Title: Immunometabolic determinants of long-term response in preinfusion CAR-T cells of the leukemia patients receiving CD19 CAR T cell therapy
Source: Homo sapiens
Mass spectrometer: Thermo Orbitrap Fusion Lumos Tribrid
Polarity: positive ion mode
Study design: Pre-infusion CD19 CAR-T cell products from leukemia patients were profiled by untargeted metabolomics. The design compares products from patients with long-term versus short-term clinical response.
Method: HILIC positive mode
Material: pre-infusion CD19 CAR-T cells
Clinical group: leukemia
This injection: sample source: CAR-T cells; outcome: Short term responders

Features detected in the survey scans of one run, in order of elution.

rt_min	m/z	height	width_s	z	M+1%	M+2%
1.61	208.9986	2.3e5	75	-	-	-
1.61	438.9896	1.4e5	73	-	-	-
1.61	126.9719	1.3e5	77	-	-	-
1.61	277.1911	1.3e5	44	-	-	-
1.64	114.0913	8.0e5	4	-	-	-
1.64	212.1645	2.8e5	14	-	-	-
1.64	182.1653	1.0e5	33	-	-	-
1.64	358.2436	9.9e4	5	-	-	-
1.65	110.0712	1.1e6	6	-	-	-
1.65	87.0440	1.1e5	45	-	-	-
1.65	311.1853	1.0e5	19	-	-	-
1.65	124.0523	1.1e6	11	-	-	-
1.65	79.0416	1.2e5	50	-	-	-
1.65	157.1335	1.0e5	24	-	-	-
1.66	75.0997	9.4e5	8	-	-	-
1.66	146.9804	5.8e5	111	-	-	-
1.66	211.9932	4.0e5	88	-	-	-
1.66	274.0234	1.3e5	10	-	-	-
1.66	200.1281	1.3e5	14	-	-	-
1.67	80.0494	9.1e5	5	-	-	-
1.67	119.0604	4.3e5	16	-	-	-
1.67	97.0646	3.3e5	2	-	-	-
1.67	288.0391	2.3e5	16	-	-	-
1.67	336.3262	1.9e5	92	-	-	-
1.67	169.9660	1.6e5	70	-	-	-
1.67	339.2893	1.1e5	26	-	-	-
1.67	290.0345	1.0e5	15	-	-	-
1.67	376.2330	9.9e4	36	-	-	-
1.68	115.0865	9.1e5	10	-	-	-
1.68	74.0995	1.7e5	5	-	-	-
1.68	227.1756	1.5e5	14	-	-	-
1.68	220.0016	1.1e5	15	-	-	-
1.68	348.2019	9.8e4	22	-	-	-
1.69	125.0708	9.5e5	2	-	-	-
1.69	112.0505	6.2e5	2	-	-	-
1.69	138.1025	5.7e5	5	-	-	-
1.69	126.1025	5.7e5	2	-	-	-
1.69	137.0818	5.5e5	3	-	-	-
1.69	85.0396	5.2e5	2	-	-	-
1.69	96.0682	5.1e5	7	-	-	-
1.69	161.0821	4.8e5	6	-	-	-
1.69	179.0928	4.7e5	5	-	-	-
1.69	167.0926	4.5e5	4	-	-	-
1.69	96.0556	4.5e5	2	-	-	-
1.69	107.0604	3.8e5	2	-	-	-
1.69	121.0635	3.2e5	8	-	-	-
1.69	84.0556	3.1e5	4	-	-	-
1.69	165.0770	3.1e5	9	-	-	-
1.69	125.0839	2.7e5	5	-	-	-
1.69	135.0796	2.6e5	2	-	-	-
1.69	139.0750	2.1e5	49	-	-	-
1.69	167.0815	1.3e5	19	-	-	-
1.69	210.1128	1.3e5	5	-	-	-
1.69	230.1397	9.9e4	13	-	-	-
1.70	123.0612	3.2e5	5	-	-	-
1.71	114.0913	7.9e5	3	-	-	-
1.71	254.0241	1.8e5	13	-	-	-
1.72	137.0959	2.0e5	78	-	-	-
1.72	230.1037	1.9e5	22	-	-	-
1.72	256.1305	1.5e5	11	-	-	-
1.72	218.1400	1.1e5	5	-	-	-
1.72	139.0977	1.1e5	24	-	-	-
1.72	206.1036	1.1e5	21	-	-	-
1.73	137.0821	3.8e5	3	-	-	-
1.73	256.1757	1.1e5	7	-	-	-
1.74	122.1007	9.7e4	7	-	-	-
1.75	111.0804	1.8e5	18	-	-	-
1.76	210.0091	3.4e5	102	-	-	-
1.76	179.1180	2.1e5	79	-	-	-
1.77	269.0996	2.2e5	92	-	-	-
1.77	611.1843	1.3e5	37	-	-	-
1.77	148.0393	9.9e4	3	-	-	-
1.77	191.1543	9.7e4	4	-	-	-
1.78	253.0205	1.1e6	126	-	-	-
1.78	179.1067	1.4e5	51	-	-	-
1.78	272.1495	9.9e4	24	-	-	-
1.79	139.1229	6.4e5	10	1	12	-
1.79	254.0179	2.8e5	96	-	-	-
1.79	211.9972	1.5e5	26	-	-	-
1.79	74.0993	1.4e5	5	-	-	-
1.79	443.2330	1.4e5	19	-	-	-
1.79	159.1573	1.1e5	21	-	-	-
1.79	102.0550	1.0e5	9	-	-	-
1.80	163.0978	1.3e6	2	-	-	-
1.80	140.0818	1.2e6	2	-	-	-
1.80	115.0865	9.4e5	5	-	-	-
1.80	123.0791	7.5e5	3	-	-	-
1.80	138.1025	3.6e5	6	-	-	-
1.80	96.0556	3.5e5	3	-	-	-
1.80	165.1134	3.3e5	3	-	-	-
1.80	116.1069	2.9e5	99	-	-	-
1.80	316.3212	2.3e5	12	-	-	-
1.80	100.0393	1.7e5	7	-	-	-
1.80	142.0975	1.7e5	25	-	-	-
1.80	267.1592	1.6e5	14	-	-	-
1.80	355.9523	1.5e5	38	-	-	-
1.80	194.1175	1.4e5	18	-	-	-
1.80	332.3313	1.3e5	7	-	-	-
1.80	82.0525	1.1e5	5	-	-	-
1.80	251.1279	1.0e5	8	-	-	-
1.80	167.9985	1.0e5	18	-	-	-
1.81	294.1005	1.1e5	118	-	-	-
1.82	250.0253	6.2e5	112	-	-	-
1.82	136.0756	1.1e5	45	-	-	-
1.83	113.1073	9.3e5	8	-	-	-
1.83	114.0913	8.0e5	6	1	9	-
1.83	198.1489	4.5e5	116	-	-	-
1.83	155.9743	3.9e5	5	-	-	-
1.83	214.9879	1.3e5	26	-	-	-
1.84	97.0648	3.3e5	14	-	-	-
1.84	98.0964	1.6e5	65	-	-	-
1.84	217.1047	1.5e5	20	-	-	-
1.84	74.0937	1.3e5	4	-	-	-
1.84	283.1541	9.7e4	74	-	-	-
1.84	288.2898	5.2e5	15	-	-	-
1.84	253.1435	1.0e5	41	-	-	-
1.86	207.1590	1.1e5	43	-	-	-
1.88	98.0717	8.8e5	5	-	-	-
1.90	113.1072	8.9e5	8	-	-	-
1.90	74.0982	3.4e5	4	-	-	-
1.90	289.2932	1.3e5	14	-	-	-
1.90	204.1382	1.1e5	99	-	-	-
1.90	438.3790	1.1e5	9	-	-	-
1.90	189.1234	1.0e5	33	-	-	-
1.90	237.1486	1.0e5	13	-	-	-
1.91	275.0946	1.8e5	118	-	-	-
1.91	141.0910	1.1e5	126	-	-	-
1.91	120.0655	1.0e5	12	-	-	-
1.92	140.0818	1.2e6	8	-	-	-
1.92	122.0713	1.2e6	21	-	-	-
1.92	123.0791	1.1e6	3	-	-	-
1.92	136.0869	6.6e5	4	-	-	-
1.92	179.0928	4.9e5	4	-	-	-
1.92	85.0396	4.2e5	13	-	-	-
1.92	200.0930	3.6e5	3	-	-	-
1.92	138.0661	3.0e5	21	-	-	-
1.92	108.0556	2.5e5	2	-	-	-
1.92	121.0635	2.5e5	4	-	-	-
1.92	82.0525	1.4e5	8	-	-	-
1.92	176.1060	1.4e5	9	-	-	-
1.92	173.0822	1.1e5	7	-	-	-
1.92	202.0888	1.0e5	38	-	-	-
1.94	193.1628	8.9e5	22	-	-	-
1.94	256.1304	1.2e5	4	-	-	-
1.94	218.1400	1.1e5	11	-	-	-
1.95	156.1383	2.1e5	69	-	-	-
1.95	230.1394	1.1e5	8	-	-	-
1.96	123.0803	5.7e5	9	-	-	-
1.96	142.1226	1.4e5	101	-	-	-
1.97	174.1489	7.8e5	22	1	16	-
1.97	97.0648	3.4e5	7	-	-	-
1.97	180.9817	9.7e4	11	-	-	-
1.98	388.2542	1.2e5	15	-	-	-
1.98	304.1756	1.1e5	27	-	-	-
1.99	86.0793	3.4e5	14	-	-	-
1.99	178.2842	1.8e5	23	-	-	-
1.99	142.0611	1.3e5	26	-	-	-
1.99	168.0655	1.2e5	28	-	-	-
1.99	103.0502	1.2e5	25	-	-	-
2.01	114.0913	8.3e5	12	-	-	-
2.01	227.1836	1.1e5	25	-	-	-
2.03	123.0796	1.0e6	11	-	-	-
2.03	115.0501	6.0e5	6	-	-	-
2.03	76.0393	4.4e5	5	-	-	-
2.03	101.0345	4.2e5	6	-	-	-
2.03	86.0838	3.6e5	2	-	-	-
2.03	119.0815	3.4e5	5	-	-	-
2.03	158.0924	2.5e5	2	-	-	-
2.03	114.0742	1.9e5	14	-	-	-
2.04	156.0768	1.4e5	62	-	-	-
2.07	97.0647	3.0e5	3	-	-	-
2.07	196.1445	2.9e5	61	-	-	-
2.07	169.0858	1.7e5	131	-	-	-
2.07	124.0831	1.3e5	7	-	-	-
2.07	251.1854	1.2e5	25	-	-	-
2.07	280.2636	1.2e5	46	-	-	-
2.07	90.0549	9.9e4	16	-	-	-
2.07	151.1117	9.8e4	21	-	-	-
2.08	111.0803	1.6e5	8	-	-	-
2.09	96.0682	3.9e5	11	-	-	-
2.09	139.0751	1.9e5	7	-	-	-
2.09	98.0475	1.7e5	6	-	-	-
2.09	326.3782	1.7e5	13	-	-	-
2.09	167.0815	1.1e5	19	-	-	-
2.10	123.0804	7.7e5	9	-	-	-
2.10	228.2323	3.7e5	137	-	-	-
2.10	151.0866	1.5e5	112	-	-	-
2.10	214.1801	1.1e5	32	-	-	-
2.10	402.9877	1.0e5	39	-	-	-
2.11	193.1223	1.1e5	130	-	-	-
2.11	200.1281	1.1e5	91	-	-	-
2.12	114.0913	9.8e5	9	-	-	-
2.12	169.0018	1.5e5	83	-	-	-
2.12	195.1016	1.0e5	54	-	-	-
2.12	339.3452	9.9e4	20	-	-	-
2.13	113.1073	8.8e5	8	-	-	-
2.13	220.1193	1.3e5	16	-	-	-
2.13	175.1077	9.9e4	28	-	-	-
2.14	95.0603	7.8e5	2	-	-	-
2.14	360.3624	4.4e5	14	-	-	-
